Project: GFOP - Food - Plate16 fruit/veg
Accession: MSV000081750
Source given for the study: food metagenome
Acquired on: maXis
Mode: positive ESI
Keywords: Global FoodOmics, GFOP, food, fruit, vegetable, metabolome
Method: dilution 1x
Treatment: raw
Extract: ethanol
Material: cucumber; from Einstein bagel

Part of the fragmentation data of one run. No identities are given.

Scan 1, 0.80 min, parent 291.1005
• '73.0118' '0.09'
• '84.0456' '0.40'
• '130.0509' '0.17'
• '145.0316' '1.00'
• '146.0352' '0.07'
• '147.0273' '0.06'

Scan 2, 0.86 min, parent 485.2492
• '146.0595' '0.14'
• '188.0703' '1.00'
• '189.0738' '0.14'
• '205.0970' '0.28'
• '206.0993' '0.04'

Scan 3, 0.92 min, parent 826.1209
• '188.0705' '0.24'
• '205.0965' '0.14'
• '622.0290' '1.00'
• '623.0328' '0.14'

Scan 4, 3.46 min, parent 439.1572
• '111.1159' '0.06'
• '124.9999' '0.08'
• '147.1136' '0.04'
• '153.1300' '0.08'
• '159.0269' '0.04'
• '184.0712' '0.09'
• '201.1297' '0.05'
• '229.1309' '0.04'
• '437.2179' '0.07'
• '439.1557' '1.00'

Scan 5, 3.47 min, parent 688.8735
• '112.0757' '0.17'
• '140.0701' '0.45'
• '157.0983' '0.18'
• '268.1255' '0.20'
• '417.1758' '0.07'
• '555.8117' '0.08'
• '579.3463' '0.11'
• '650.3863' '0.15'
• '651.3882' '0.08'
• '688.8779' '1.00'

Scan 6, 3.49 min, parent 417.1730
• '89.0596' '0.02'
• '116.0688' '0.02'
• '187.1027' '0.02'
• '201.1213' '0.02'
• '217.0718' '0.03'
• '273.1297' '0.06'
• '285.1290' '0.04'
• '319.1054' '0.03'
• '415.1935' '0.42'
• '417.1729' '1.00'

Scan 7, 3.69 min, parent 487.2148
• '177.0085' '0.02'
• '333.0779' '0.04'
• '335.0975' '0.10'
• '336.0948' '0.02'
• '355.1718' '0.04'
• '403.1568' '0.12'
• '404.1607' '0.03'
• '487.2163' '1.00'

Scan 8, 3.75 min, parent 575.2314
• '173.1256' '0.06'
• '201.1239' '0.11'
• '267.1187' '1.00'
• '268.1253' '0.14'
• '279.1300' '0.07'
• '300.1902' '0.10'
• '331.1000' '0.13'
• '332.1016' '0.06'
• '355.1691' '0.09'
• '575.2319' '0.58'

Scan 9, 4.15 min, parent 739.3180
• '166.0856' '0.09'
• '204.0652' '0.54'
• '208.0965' '0.34'
• '226.1071' '1.00'
• '227.1107' '0.18'
• '301.1180' '0.15'
• '319.1292' '0.07'
• '325.1183' '0.17'
• '347.1606' '0.15'
• '357.1441' '0.25'

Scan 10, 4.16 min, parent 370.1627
• '122.0607' '0.09'
• '138.0566' '0.17'
• '166.0861' '0.49'
• '167.0876' '0.06'
• '172.0392' '0.57'
• '180.0994' '0.08'
• '204.0646' '1.00'
• '205.0672' '0.08'
• '208.0961' '0.83'
• '226.1070' '0.18'

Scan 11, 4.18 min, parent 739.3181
• '166.0845' '0.12'
• '204.0653' '0.52'
• '208.0956' '0.50'
• '226.1065' '1.00'
• '227.1100' '0.12'
• '301.1159' '0.11'
• '319.1295' '0.09'
• '325.1199' '0.16'
• '347.1601' '0.15'
• '357.1436' '0.26'

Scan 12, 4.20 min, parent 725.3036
• '166.0854' '0.30'
• '339.0986' '0.48'
• '371.1223' '1.00'
• '372.1252' '0.17'
• '496.1685' '0.25'
• '504.1774' '0.31'
• '506.1909' '0.12'
• '528.1953' '0.14'
• '536.2025' '0.33'
• '537.1961' '0.12'

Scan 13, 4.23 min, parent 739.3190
• '166.0863' '0.06'
• '168.0649' '0.06'
• '196.0963' '1.00'
• '197.1004' '0.12'
• '214.1073' '0.21'
• '325.1174' '0.05'
• '494.1928' '0.04'
• '508.2078' '0.12'
• '509.2097' '0.04'

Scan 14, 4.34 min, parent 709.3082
• '355.1287' '0.07'
• '367.1281' '0.18'
• '488.1825' '0.05'
• '492.2133' '0.05'
• '520.2076' '1.00'
• '521.2107' '0.36'
• '522.2134' '0.07'
• '552.2336' '0.52'
• '553.2359' '0.18'
• '554.2418' '0.04'

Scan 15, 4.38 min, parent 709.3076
• '325.1209' '0.17'
• '367.1337' '0.16'
• '462.1667' '0.10'
• '474.1667' '0.20'
• '520.2084' '1.00'
• '521.2111' '0.26'
• '552.2346' '0.56'
• '553.2370' '0.19'
• '627.2482' '0.39'
• '628.2508' '0.11'

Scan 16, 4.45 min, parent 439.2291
• '127.0394' '0.05'
• '355.1713' '0.07'
• '397.1738' '0.05'
• '439.2292' '1.00'

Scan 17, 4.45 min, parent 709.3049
• '204.0658' '0.11'
• '305.1140' '0.10'
• '333.1436' '1.00'
• '334.1452' '0.17'
• '351.1534' '0.14'
• '520.2090' '0.65'
• '521.2094' '0.21'
• '522.2163' '0.12'
• '552.2349' '0.21'
• '553.2375' '0.10'

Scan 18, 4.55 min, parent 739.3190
• '236.0912' '0.20'
• '462.1668' '0.07'
• '506.2280' '0.05'
• '508.2081' '0.66'
• '509.2119' '0.22'
• '550.2186' '1.00'
• '551.2225' '0.32'
• '552.2234' '0.06'
• '582.2448' '0.67'
• '583.2471' '0.24'

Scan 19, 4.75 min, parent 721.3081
• '166.0859' '0.13'
• '351.0984' '0.22'
• '383.1235' '0.16'
• '472.1504' '0.22'
• '532.2088' '0.23'
• '536.2044' '0.26'
• '564.2351' '1.00'
• '565.2405' '0.92'
• '566.2451' '0.27'
• '582.2445' '0.27'

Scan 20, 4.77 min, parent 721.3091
• '166.0877' '0.20'
• '351.0965' '0.28'
• '383.1236' '0.17'
• '472.1488' '0.24'
• '532.2072' '0.27'
• '536.2025' '0.24'
• '564.2331' '0.98'
• '565.2406' '1.00'
• '566.2449' '0.28'
• '582.2399' '0.24'

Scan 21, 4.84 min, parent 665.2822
• '337.1042' '0.05'
• '353.1570' '0.05'
• '462.1702' '0.05'
• '474.2002' '0.09'
• '506.2237' '0.05'
• '508.2078' '0.74'
• '509.2118' '0.21'
• '510.2135' '0.07'
• '622.0305' '1.00'
• '623.0300' '0.11'

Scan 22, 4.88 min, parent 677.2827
• '204.0651' '0.22'
• '259.1063' '0.16'
• '301.1173' '0.81'
• '302.1214' '0.17'
• '309.1221' '0.05'
• '319.1280' '1.00'
• '320.1301' '0.19'
• '337.1408' '0.16'

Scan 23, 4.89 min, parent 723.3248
• '204.0641' '0.30'
• '208.0962' '0.51'
• '209.1002' '0.06'
• '226.1066' '1.00'
• '227.1118' '0.11'
• '283.1091' '0.07'
• '301.1197' '0.12'
• '309.1241' '0.09'
• '341.1470' '0.08'
• '347.1591' '0.11'

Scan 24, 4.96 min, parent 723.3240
• '150.0908' '0.07'
• '168.0648' '0.08'
• '196.0965' '1.00'
• '197.1001' '0.12'
• '214.1060' '0.18'
• '478.1945' '0.05'
• '492.2117' '0.08'

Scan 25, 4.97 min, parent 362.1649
• '122.0601' '0.25'
• '140.0684' '0.16'
• '150.0909' '0.30'
• '168.0644' '0.60'
• '190.0490' '0.15'
• '196.0970' '1.00'
• '204.0666' '0.28'
• '299.1009' '0.20'
• '309.1250' '0.18'
• '323.1025' '0.50'

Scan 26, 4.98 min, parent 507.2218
• '108.0817' '0.17'
• '150.0909' '0.26'
• '190.0500' '0.13'
• '204.0650' '0.32'
• '281.1274' '0.24'
• '309.1223' '1.00'
• '310.1271' '0.13'
• '323.1011' '0.07'
• '341.1113' '0.17'
• '478.1966' '0.14'

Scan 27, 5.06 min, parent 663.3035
• '150.0908' '0.10'
• '337.1187' '0.37'
• '338.1190' '0.11'
• '448.2208' '0.16'
• '474.2030' '0.32'
• '475.2021' '0.12'
• '506.2331' '0.12'
• '622.0276' '1.00'
• '623.0331' '0.10'
• '631.2828' '0.14'

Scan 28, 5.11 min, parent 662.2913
• '150.0903' '0.19'
• '204.0644' '0.25'
• '285.1225' '0.22'
• '303.1338' '0.24'
• '309.1220' '0.40'
• '474.1669' '1.00'
• '475.1704' '0.25'
• '611.2490' '0.58'
• '612.2554' '0.22'
• '622.0275' '0.29'

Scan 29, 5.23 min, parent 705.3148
• '150.0903' '0.16'
• '347.1588' '0.23'
• '472.1512' '0.46'
• '518.1940' '0.51'
• '519.1921' '0.18'
• '550.2186' '0.15'
• '609.2369' '0.30'
• '655.2790' '1.00'
• '656.2781' '0.47'
• '687.3026' '0.16'

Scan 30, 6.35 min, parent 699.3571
• '237.0613' '0.01'
• '277.1375' '0.02'
• '358.1648' '0.16'
• '358.6646' '0.06'
• '359.1648' '0.02'
• '537.3014' '0.07'
• '538.3052' '0.02'
• '615.3226' '0.01'
• '696.3453' '0.01'
• '699.3563' '1.00'

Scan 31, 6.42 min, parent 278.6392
• '86.0979' '0.14'
• '104.1072' '0.15'
• '124.9993' '0.55'
• '136.9306' '0.24'
• '180.9554' '0.21'
• '181.0254' '0.15'
• '184.0741' '1.00'
• '198.9656' '0.15'
• '216.9792' '0.23'
• '240.1001' '0.38'

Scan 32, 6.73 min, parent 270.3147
• '156.1771' '0.05'
• '158.1909' '0.22'
• '270.3137' '1.00'

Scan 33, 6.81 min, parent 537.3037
• '104.1076' '0.59'
• '146.9818' '0.08'
• '184.0749' '0.17'
• '337.2763' '0.16'
• '473.1982' '0.22'
• '483.2491' '0.75'
• '502.3308' '0.28'
• '503.3366' '0.08'
• '509.7734' '0.07'
• '537.3042' '1.00'

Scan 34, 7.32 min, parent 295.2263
• '109.0983' '0.31'
• '119.0870' '0.42'
• '151.1120' '0.87'
• '158.1921' '1.00'
• '165.1265' '0.68'
• '186.2206' '0.74'

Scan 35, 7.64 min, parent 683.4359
• '244.1563' '0.07'
• '335.2616' '0.09'
• '505.3714' '0.03'
• '622.0323' '0.08'
• '683.4351' '1.00'

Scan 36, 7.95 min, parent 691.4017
• '335.2585' '0.03'
• '413.1823' '0.07'
• '519.2906' '0.15'
• '520.2825' '0.03'
• '691.4050' '1.00'

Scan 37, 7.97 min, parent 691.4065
• '155.1057' '0.02'
• '229.1429' '0.03'
• '261.2204' '0.03'
• '335.2598' '0.03'
• '413.1768' '0.10'
• '414.1758' '0.03'
• '509.2471' '0.02'
• '519.2906' '0.11'
• '520.2958' '0.06'
• '691.4038' '1.00'

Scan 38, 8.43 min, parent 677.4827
• '677.4819' '1.00'

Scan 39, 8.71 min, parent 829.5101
• '333.2025' '0.03'
• '335.2587' '0.01'
• '519.2934' '0.07'
• '520.2871' '0.01'
• '551.2757' '0.03'
• '552.2845' '0.01'
• '829.5074' '1.00'

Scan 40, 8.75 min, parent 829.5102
• '184.0751' '0.15'
• '519.3004' '0.06'
• '827.4836' '0.05'
• '829.5084' '1.00'

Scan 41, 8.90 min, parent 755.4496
• '137.0595' '0.19'
• '184.0745' '0.11'
• '249.1846' '0.20'
• '277.1793' '1.00'
• '278.1804' '0.13'
• '335.2594' '0.09'
• '351.2144' '0.13'
• '611.4320' '0.77'
• '612.4366' '0.29'
• '613.4351' '0.11'

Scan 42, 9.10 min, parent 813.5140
• '184.0721' '0.05'
• '317.2000' '0.01'
• '335.2602' '0.01'
• '336.2595' '0.01'
• '519.2947' '0.09'
• '520.2899' '0.02'
• '535.2891' '0.05'
• '536.2892' '0.01'
• '631.5703' '0.02'
• '813.5129' '1.00'

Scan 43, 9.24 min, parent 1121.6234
• '163.0589' '0.03'
• '335.2585' '0.03'
• '336.2609' '0.03'
• '337.2584' '0.01'
• '430.6956' '0.01'
• '613.4857' '0.02'
• '614.4828' '0.03'
• '615.4910' '0.01'
• '843.3958' '0.03'
• '1121.6249' '1.00'

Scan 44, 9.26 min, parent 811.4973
• '184.0727' '0.38'
• '315.1931' '0.05'
• '519.2947' '0.06'
• '533.2731' '0.09'
• '631.5702' '0.08'
• '811.4977' '1.00'

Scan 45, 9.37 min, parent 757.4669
• '137.0597' '0.25'
• '184.0745' '0.76'
• '231.1724' '0.10'
• '249.1839' '0.17'
• '277.1810' '1.00'
• '278.1800' '0.14'
• '351.2161' '0.11'
• '613.4477' '0.97'
• '614.4517' '0.43'
• '615.4509' '0.09'

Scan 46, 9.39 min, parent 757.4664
• '137.0587' '0.21'
• '184.0735' '0.84'
• '231.1763' '0.12'
• '249.1870' '0.17'
• '277.1797' '0.85'
• '278.1837' '0.15'
• '570.4172' '0.11'
• '611.4302' '0.10'
• '613.4467' '1.00'
• '614.4485' '0.38'

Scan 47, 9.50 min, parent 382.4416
• '382.4406' '1.00'

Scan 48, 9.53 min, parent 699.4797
• '389.2410' '0.06'
• '447.2913' '0.05'
• '575.5095' '0.13'
• '576.5106' '0.06'
• '603.5486' '0.05'
• '699.4767' '1.00'

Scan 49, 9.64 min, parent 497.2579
• '154.9986' '0.07'
• '174.9914' '0.11'
• '189.0073' '0.09'
• '191.0029' '0.08'
• '199.0033' '0.07'
• '225.0416' '0.11'
• '279.0900' '0.08'
• '332.1550' '0.09'
• '494.5651' '1.00'
• '495.5702' '0.40'

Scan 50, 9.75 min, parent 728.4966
• '184.0732' '0.08'
• '233.1731' '0.06'
• '331.2135' '0.04'
• '337.1039' '0.06'
• '505.3342' '0.07'
• '728.4968' '1.00'

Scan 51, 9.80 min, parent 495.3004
• '362.1914' '0.01'
• '495.2995' '1.00'

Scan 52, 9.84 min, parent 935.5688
• '311.2571' '0.03'
• '312.2609' '0.02'
• '335.2599' '0.02'
• '336.2596' '0.02'
• '572.4729' '0.01'
• '657.3436' '0.02'
• '681.3473' '0.03'
• '682.3547' '0.01'
• '773.5179' '0.01'
• '935.5720' '1.00'

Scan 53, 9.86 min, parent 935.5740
• '335.2608' '0.03'
• '336.2665' '0.04'
• '657.3435' '0.02'
• '681.3434' '0.06'
• '935.5723' '1.00'

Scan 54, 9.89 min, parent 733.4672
• '137.0602' '0.16'
• '184.0731' '0.12'
• '249.1835' '0.17'
• '277.1797' '1.00'
• '278.1818' '0.18'
• '313.2715' '0.13'
• '589.4453' '0.96'
• '590.4519' '0.39'
• '591.4528' '0.09'
• '607.4567' '0.11'

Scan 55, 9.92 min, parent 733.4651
• '137.0589' '0.22'
• '231.1734' '0.08'
• '249.1838' '0.20'
• '277.1797' '1.00'
• '278.1830' '0.22'
• '313.2767' '0.13'
• '351.2148' '0.09'
• '589.4473' '0.94'
• '590.4498' '0.42'
• '607.4559' '0.10'

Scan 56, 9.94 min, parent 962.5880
• '336.2591' '0.01'
• '681.3483' '0.07'
• '682.3480' '0.02'
• '683.3627' '0.05'
• '684.3654' '0.01'
• '799.5270' '0.01'
• '962.5900' '1.00'

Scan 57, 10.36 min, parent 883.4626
• '261.2203' '0.01'
• '335.2629' '0.02'
• '605.2365' '0.11'
• '606.2429' '0.03'
• '607.2368' '0.01'
• '613.4827' '0.01'
• '883.4626' '1.00'

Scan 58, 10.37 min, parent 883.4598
• '261.2152' '0.01'
• '270.9915' '0.01'
• '333.2387' '0.01'
• '335.2539' '0.01'
• '605.2351' '0.11'
• '606.2377' '0.04'
• '607.2464' '0.01'
• '883.4617' '1.00'

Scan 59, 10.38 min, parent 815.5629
• '184.0727' '0.12'
• '505.3390' '0.03'
• '631.5621' '0.11'
• '632.5735' '0.04'
• '813.5204' '0.05'
• '813.6180' '0.04'
• '815.5595' '1.00'

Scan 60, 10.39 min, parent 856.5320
• '261.2198' '0.08'
• '335.2578' '0.38'
• '336.2646' '0.08'
• '375.2504' '0.19'
• '561.2734' '0.07'
• '595.4716' '0.11'
• '601.2659' '0.09'
• '613.4818' '0.06'
• '635.4664' '1.00'
• '636.4680' '0.16'
